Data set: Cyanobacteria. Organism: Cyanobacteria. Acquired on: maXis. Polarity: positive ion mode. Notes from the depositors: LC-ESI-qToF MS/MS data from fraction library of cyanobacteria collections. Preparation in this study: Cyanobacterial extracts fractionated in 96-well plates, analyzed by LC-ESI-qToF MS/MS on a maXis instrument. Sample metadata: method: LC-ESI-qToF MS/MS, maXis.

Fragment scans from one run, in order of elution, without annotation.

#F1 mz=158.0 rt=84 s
strong (>30%): 98.0 107.0 116.0
medium (5-30%): 90.5 99.5 108.0 108.5 111.0 116.5 117.0 117.5 118.0 125.0 135.0 137.0 142.0 146.0 147.0

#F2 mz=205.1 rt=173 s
strong (>30%): 178.1 205.1
medium (5-30%): 91.1 91.3 96.3 126.0 130.7 134.0 145.1 154.1 160.1 163.0 175.1 181.0 183.9 184.0 192.0 196.1

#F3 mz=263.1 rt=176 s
strong (>30%): 183.1
medium (5-30%): 75.6 103.0 108.0 163.0 180.0 184.1 185.1 214.9 231.1 234.7 245.1 247.2 252.6 253.7 261.1 263.1 263.2

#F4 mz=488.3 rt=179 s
strong (>30%): 488.3
medium (5-30%): 413.3 470.3
weak (<5%): 117.1 342.1 343.3 393.4 405.4 414.3 415.3 416.4 429.3 430.3 431.6 456.9 485.3 486.3 488.2

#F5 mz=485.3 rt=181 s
strong (>30%): 122.8 164.9 184.0 188.9 212.9 213.2 216.9 221.1 273.2 297.1 403.9 413.3 414.3 430.3 466.3 467.3 470.3 485.3

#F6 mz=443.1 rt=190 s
strong (>30%): 140.1 443.1
medium (5-30%): 99.0 159.1 167.1 187.0 318.1 325.4 335.1 343.5 391.1 407.1 409.1 410.1 425.1 427.1 441.2 441.3

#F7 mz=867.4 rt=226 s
strong (>30%): 453.2
medium (5-30%): 438.2 454.2 455.2 456.2
weak (<5%): 159.0 229.8 328.6 336.9 425.8 731.2

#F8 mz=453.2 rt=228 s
strong (>30%): 453.2
weak (<5%): 161.1 213.1 221.2 222.1 271.0 295.2 298.9 318.8 341.2 358.9 375.2 390.9 422.9 448.1 449.1 451.2 453.1

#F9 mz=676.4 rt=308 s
strong (>30%): 676.4
medium (5-30%): 427.3
weak (<5%): 311.1 359.1 403.3 415.2 448.7 450.5 455.3 455.8 464.9 468.5 471.3 575.4 575.8 589.0 656.9 676.7

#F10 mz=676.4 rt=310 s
strong (>30%): 676.4
weak (<5%): 62.5 248.0 250.2 321.2 325.3 347.7 357.2 396.2 427.3 428.3 436.1 539.4 576.6 603.8 635.4 651.1 676.3

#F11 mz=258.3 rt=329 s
strong (>30%): 258.3
medium (5-30%): 65.8 103.1 175.1 176.0 179.0 181.0 189.2 195.0 195.1 197.0 207.9 213.2 213.4 235.0 245.4 256.3 256.3

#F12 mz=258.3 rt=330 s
strong (>30%): 258.3
medium (5-30%): 112.1 142.0 176.1 203.2 227.2 236.9 256.3
weak (<5%): 60.6 95.1 98.1 105.1 109.1 168.8 180.0 190.2 217.1 258.2

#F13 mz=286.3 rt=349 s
strong (>30%): 286.3
medium (5-30%): 79.3 80.7 113.1 123.1 145.1 204.9 215.9 221.5 244.3 247.8 251.1 261.1 271.2 275.4 279.1 284.2 284.3

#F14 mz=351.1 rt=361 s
strong (>30%): 351.1
medium (5-30%): 50.4 60.3 139.0 146.6 190.0 227.1 231.9 274.0 282.9 287.5 327.2 330.6 331.3 343.0 349.2 349.3 351.0

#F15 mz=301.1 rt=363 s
strong (>30%): 301.1
medium (5-30%): 150.1 161.0 181.0 191.1 203.0 245.1 253.1 258.3 261.0 279.1 287.4 297.1 298.1
weak (<5%): 161.3 235.1 254.1 255.7

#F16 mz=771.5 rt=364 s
strong (>30%): 771.5
medium (5-30%): 159.0 280.1 326.9 350.9 351.1 357.1 388.8 392.9 498.9 569.1 588.8 592.8 611.8 629.9 638.1 674.8 708.9

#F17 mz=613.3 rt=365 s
strong (>30%): 335.1 336.1
medium (5-30%): 301.1 302.1
weak (<5%): 96.6 106.9 146.1 167.8 262.9 303.2 304.5 329.5 334.0 334.0 338.1 353.2 429.0 567.9

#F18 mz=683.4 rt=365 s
strong (>30%): 683.4
medium (5-30%): 91.1 162.1 310.9 331.2 335.1 338.7 371.2 372.1 404.9 421.0 431.3 435.2 503.8 535.8 605.5 649.8 679.5

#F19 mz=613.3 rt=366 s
strong (>30%): 335.1
medium (5-30%): 301.1 336.1 337.1
weak (<5%): 174.6 201.4 256.9 267.2 434.8

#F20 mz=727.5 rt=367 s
strong (>30%): 727.5
medium (5-30%): 301.1 335.1 336.1 419.2
weak (<5%): 133.0 220.9 243.9 301.2 302.1 321.2 351.1 381.1 418.3 575.8 576.6 610.8 727.1

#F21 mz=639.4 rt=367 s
strong (>30%): 639.4
medium (5-30%): 140.1 200.9 218.1 232.9 271.1 292.0 302.2 311.0 324.9 361.1 367.0 546.9 569.4 574.9 618.0 635.5 636.5

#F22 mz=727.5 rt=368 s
strong (>30%): 727.5
medium (5-30%): 301.1 336.1 375.2 419.2 727.5
weak (<5%): 140.1 288.9 303.2 319.1 418.9 428.3 436.4 461.9 480.4 526.9 548.6 727.6

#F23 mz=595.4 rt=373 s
strong (>30%): 595.4
medium (5-30%): 335.1
weak (<5%): 67.0 160.5 170.1 214.1 243.1 243.5 269.0 304.1 375.2 469.2 509.3 515.1 520.9 525.3 575.9 595.1

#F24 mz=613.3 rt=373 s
strong (>30%): 335.1 336.1
medium (5-30%): 80.0 103.2 159.3 217.0 261.2 279.1 297.1 301.1 302.1 305.2 312.7 349.0 447.7 529.0 578.4 611.4

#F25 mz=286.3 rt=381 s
strong (>30%): 286.3
medium (5-30%): 135.1 239.0 284.3 284.3
weak (<5%): 114.6 145.4 177.0 207.9 214.9 224.9 232.4 244.9 255.1 266.1 271.2 272.3 284.7

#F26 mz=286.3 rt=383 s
strong (>30%): 286.3
medium (5-30%): 47.5 107.2 119.7 127.1 164.7 174.1 191.2 192.1 220.9 244.0 254.5 257.1 280.1 284.3 284.3 284.3 284.7

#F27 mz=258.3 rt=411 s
strong (>30%): 258.3
medium (5-30%): 67.7 86.4 123.1 125.1 133.1 175.1 207.2 210.5 217.8 237.2 240.3 258.0
weak (<5%): 159.1 189.0 212.0 227.2

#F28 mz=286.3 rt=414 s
strong (>30%): 286.3
medium (5-30%): 220.9 284.3
weak (<5%): 79.7 95.1 127.1 135.0 141.1 201.2 202.6 218.9 241.2 247.9 257.0 264.8 268.3 284.3 286.2

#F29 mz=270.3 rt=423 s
strong (>30%): 270.3
medium (5-30%): 46.3 155.1 157.1 159.1 174.0 186.1 201.7 231.0 231.9 267.2 270.3
weak (<5%): 136.0 141.1 143.1 174.1 242.5 245.1

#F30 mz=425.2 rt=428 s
strong (>30%): 425.2
medium (5-30%): 93.4 159.1 182.0 199.8 204.9 288.9 295.2 325.2 355.0 363.9 365.2 382.3 385.2 390.9 398.9 423.2 423.6

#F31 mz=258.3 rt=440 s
strong (>30%): 258.3
medium (5-30%): 130.6 133.1 179.0 185.0 199.2 256.3
weak (<5%): 87.2 96.9 111.0 123.9 157.1 175.1 189.1 190.6 207.2 209.1 214.9

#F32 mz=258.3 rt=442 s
strong (>30%): 258.3
medium (5-30%): 91.1 101.9 126.1 127.1 130.1 132.4 147.1 180.9 192.1 194.9 206.0 223.1 238.1 240.3 256.3 256.3 258.1

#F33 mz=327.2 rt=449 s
strong (>30%): 327.2
medium (5-30%): 204.1 260.9 286.0 286.3 314.8 325.2 327.2
weak (<5%): 213.1 239.7 268.3 268.9 269.1 269.3 285.3 293.7 325.2 325.3

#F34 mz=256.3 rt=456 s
strong (>30%): 256.3
weak (<5%): 55.5 59.8 109.1 155.1 166.1 168.3 169.2 180.6 182.1 202.6 203.2 213.9 214.2 228.1 233.0 233.9 240.3

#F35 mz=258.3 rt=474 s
strong (>30%): 258.3
medium (5-30%): 48.2 95.4 103.1 130.8 165.2 170.1 181.0 183.2 189.2 197.7 204.9 218.9 233.0 237.1 256.1 256.3 256.3

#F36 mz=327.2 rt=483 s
strong (>30%): 327.2
medium (5-30%): 67.7 102.1 126.4 152.8 222.1 247.5 256.9 269.3 273.1 285.3 286.3 294.3 304.5 325.1 325.2 325.3 327.3

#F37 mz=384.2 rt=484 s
strong (>30%): 384.2
medium (5-30%): 155.7 196.5 272.1 273.1 312.1 327.2
weak (<5%): 59.4 111.5 221.6 237.1 259.2 287.2 304.7 330.3 342.2 344.8 347.2

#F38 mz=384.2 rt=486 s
strong (>30%): 384.2
medium (5-30%): 272.1
weak (<5%): 99.0 100.1 132.0 173.1 237.8 242.0 273.1 274.1 286.9 287.2 310.7 322.0 331.4 337.5 352.0 368.4

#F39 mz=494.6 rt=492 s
strong (>30%): 494.6
medium (5-30%): 127.0 161.1 177.1 187.9 218.9 226.9 242.3 242.3 282.9 288.9 348.9 357.2 385.2 432.2 443.2 491.1 492.1

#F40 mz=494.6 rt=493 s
strong (>30%): 494.6
medium (5-30%): 210.0 226.9 237.0 261.9 282.8 288.9 304.3 304.9 384.2 389.2 407.9 445.5 447.6 447.8 485.3 490.0 494.7

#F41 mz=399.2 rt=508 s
strong (>30%): 399.2
weak (<5%): 127.1 156.1 207.0 239.1 270.9 288.9 300.1 344.2 345.3 347.0 364.3 365.1 392.4 395.3 397.2 399.0 399.3

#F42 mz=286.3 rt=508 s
strong (>30%): 286.3
medium (5-30%): 133.9 220.9 284.3
weak (<5%): 46.8 80.2 97.1 141.9 173.0 210.5 213.8 234.5 259.9 268.3 276.2 284.3

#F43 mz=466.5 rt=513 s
strong (>30%): 466.5
medium (5-30%): 177.1 192.8 201.0 209.1 242.3 254.1 262.9 269.1 281.9 327.9 347.3 352.8 357.2 437.2 463.2 466.3 466.8

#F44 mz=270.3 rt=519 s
strong (>30%): 270.3
weak (<5%): 78.8 111.8 135.1 141.1 149.1 174.4 178.6 179.2 182.0 185.6 223.2 231.2 232.8 244.9 246.9 265.1 270.2

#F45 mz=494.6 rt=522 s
strong (>30%): 494.6
medium (5-30%): 159.0 169.2 227.0 232.9 283.2 288.9 290.9 310.8 358.0 431.2 436.0 441.2 492.4 492.6 494.3 494.5 494.8

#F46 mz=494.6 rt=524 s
strong (>30%): 494.6
weak (<5%): 90.5 177.1 220.9 221.1 226.9 227.0 246.9 269.3 288.9 354.2 363.1 381.3 416.8 491.3 492.5 492.5

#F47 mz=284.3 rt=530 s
strong (>30%): 284.3
weak (<5%): 56.9 102.1 104.4 106.9 107.1 109.6 135.1 183.1 188.4 226.2 232.3 240.9 252.2 265.2 268.3 268.3 272.1

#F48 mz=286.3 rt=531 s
strong (>30%): 284.3 286.3
weak (<5%): 98.3 146.9 152.1 167.2 172.2 175.0 195.7 199.9 220.9 227.9 236.4 243.0 268.3 282.2 286.2 286.4

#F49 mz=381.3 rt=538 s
strong (>30%): 381.3
medium (5-30%): 109.1
weak (<5%): 108.1 127.1 184.9 198.9 199.0 239.2 281.2 285.6 293.2 310.9 316.0 316.2 328.3 331.2 332.9 379.2

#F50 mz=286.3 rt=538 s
strong (>30%): 286.3
medium (5-30%): 141.2 206.1 220.9 230.2 232.5 235.9 237.2 244.5 268.3 284.3 284.4
weak (<5%): 116.6 168.1 250.9 283.4 286.4

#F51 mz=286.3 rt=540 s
strong (>30%): 286.3
medium (5-30%): 87.2 106.2 144.0 147.5 159.1 184.9 211.6 216.9 220.1 220.9 220.9 240.2 268.3 275.0 284.3
weak (<5%): 268.1 286.2

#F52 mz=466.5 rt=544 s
strong (>30%): 466.5
medium (5-30%): 150.0 259.4 353.9 368.1 421.2 463.3 466.3
weak (<5%): 203.7 242.3 271.0 294.9 323.2 382.2 386.2 387.6 402.2 464.3

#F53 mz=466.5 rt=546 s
strong (>30%): 466.5
medium (5-30%): 146.2 159.0 226.1 350.2 402.2 402.9 442.0 449.4 463.3 463.3 466.2 466.3
weak (<5%): 124.4 242.3 302.0 464.2

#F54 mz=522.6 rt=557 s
strong (>30%): 522.6
medium (5-30%): 129.2 211.9 214.2 227.0 269.2 270.3 288.9 298.9 299.3 318.9 320.9 331.8 376.2 395.2 479.1 494.8 520.6

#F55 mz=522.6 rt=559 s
strong (>30%): 522.6
medium (5-30%): 156.9 214.2 252.9 270.3 301.7 306.9 313.2 357.2 381.3 455.9 456.9 483.1 516.9 519.4 519.8 520.6 522.5

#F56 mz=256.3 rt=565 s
strong (>30%): 256.3
medium (5-30%): 52.7 53.4 98.1 109.1 112.1 118.0 118.2 129.0 129.0 136.9 167.1 182.2 185.3 195.1 222.2 242.3 256.3

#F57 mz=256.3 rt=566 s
strong (>30%): 256.3
medium (5-30%): 179.0 210.9 215.9
weak (<5%): 97.2 105.5 110.6 170.9 192.4 203.1 206.9 217.6 219.1 228.1 231.1 234.9 237.2 256.2

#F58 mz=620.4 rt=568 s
strong (>30%): 620.4
medium (5-30%): 362.9 617.9 618.4
weak (<5%): 144.1 202.1 226.9 245.6 270.0 379.9 403.3 421.8 439.3 540.9 564.5 617.3 617.4 620.0

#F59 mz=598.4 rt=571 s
strong (>30%): 598.4
medium (5-30%): 56.5 159.0 185.6 271.3 276.2 288.9 293.7 336.8 362.9 385.8 391.9 527.8 560.2 588.4 595.4 595.9 596.3

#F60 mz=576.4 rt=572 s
strong (>30%): 576.4
medium (5-30%): 226.9 227.0 289.9 442.9 565.9 574.3 574.4
weak (<5%): 153.2 161.0 177.1 260.8 371.1 439.7 572.9 573.4 576.5 576.7

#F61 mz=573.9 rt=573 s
strong (>30%): 159.0 175.1 236.1 254.3 259.0 263.1 298.2 371.2 439.8 465.3 476.8 482.8 524.3 550.8 565.9 566.4 570.4 573.8

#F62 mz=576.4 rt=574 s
strong (>30%): 576.4
medium (5-30%): 371.1 371.2 542.3 565.4 573.4 573.9 574.4
weak (<5%): 159.0 177.1 227.0 336.3 349.9 430.9 461.2 502.3 523.3 547.3

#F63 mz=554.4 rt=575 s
strong (>30%): 554.4
medium (5-30%): 551.9 552.4 554.3
weak (<5%): 62.1 133.1 135.1 175.1 243.2 358.3 417.2 430.9 490.9 543.9 550.6 551.6 552.3 554.5

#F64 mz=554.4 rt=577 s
strong (>30%): 554.4
medium (5-30%): 226.9 265.2 339.3 420.3 450.2 468.6 494.2 508.5 542.4 543.4 543.9 551.3 551.9 552.4 552.6 554.0 554.7

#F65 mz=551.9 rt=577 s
strong (>30%): 142.4 227.9 254.1 314.8 329.9 341.3 379.9 437.1 473.8 507.1 517.3 524.4 543.4 543.9 548.4 548.8 550.3 551.6

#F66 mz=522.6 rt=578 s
strong (>30%): 522.6
medium (5-30%): 170.0 270.3 272.2 320.9 361.4 370.8 447.9 520.5 520.6 522.3
weak (<5%): 385.2 388.8 428.3 453.3 457.9 463.8 506.9

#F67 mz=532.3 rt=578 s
strong (>30%): 532.4
medium (5-30%): 135.1 294.9 334.1 393.9 395.2 430.9 449.4 451.2 466.9 475.2 480.6 496.3 521.4 522.4 529.3 530.5 532.4

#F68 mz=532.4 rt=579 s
strong (>30%): 532.4
medium (5-30%): 529.4 530.4 530.5 532.5
weak (<5%): 108.0 115.1 242.9 264.9 331.2 342.3 375.2 395.2 484.3 495.8 497.3 521.9 532.7

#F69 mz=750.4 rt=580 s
strong (>30%): 709.4 710.4 711.4
medium (5-30%): 712.4 713.4
weak (<5%): 226.9 362.9 494.6 693.3 711.0

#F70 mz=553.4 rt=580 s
strong (>30%): 553.4
medium (5-30%): 231.0 243.3 245.0 262.9 311.2 383.1 418.9 420.8 487.0 543.4 545.4 550.6 550.9 551.3 551.6 551.8 553.6

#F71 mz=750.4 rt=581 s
strong (>30%): 709.4 710.4 711.4
medium (5-30%): 693.3 712.4 713.4
weak (<5%): 706.6 746.8 750.4

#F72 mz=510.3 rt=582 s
strong (>30%): 508.6 510.3
medium (5-30%): 214.2 499.4 510.6 510.6
weak (<5%): 159.0 227.0 245.7 318.8 336.8 373.7 397.2 446.4 499.9 507.9 508.8 510.2

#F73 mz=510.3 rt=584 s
strong (>30%): 508.6 510.3
medium (5-30%): 161.0 227.0 232.1 265.2 371.2 499.4 508.7 510.5 510.6
weak (<5%): 358.2 373.2 467.2 470.2 499.9 508.3 509.9

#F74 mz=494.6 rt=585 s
strong (>30%): 494.6
medium (5-30%): 492.6
weak (<5%): 51.0 113.1 159.0 220.9 227.0 239.1 256.9 357.9 381.3 383.2 397.2 429.1 436.2 436.5 491.2 492.3
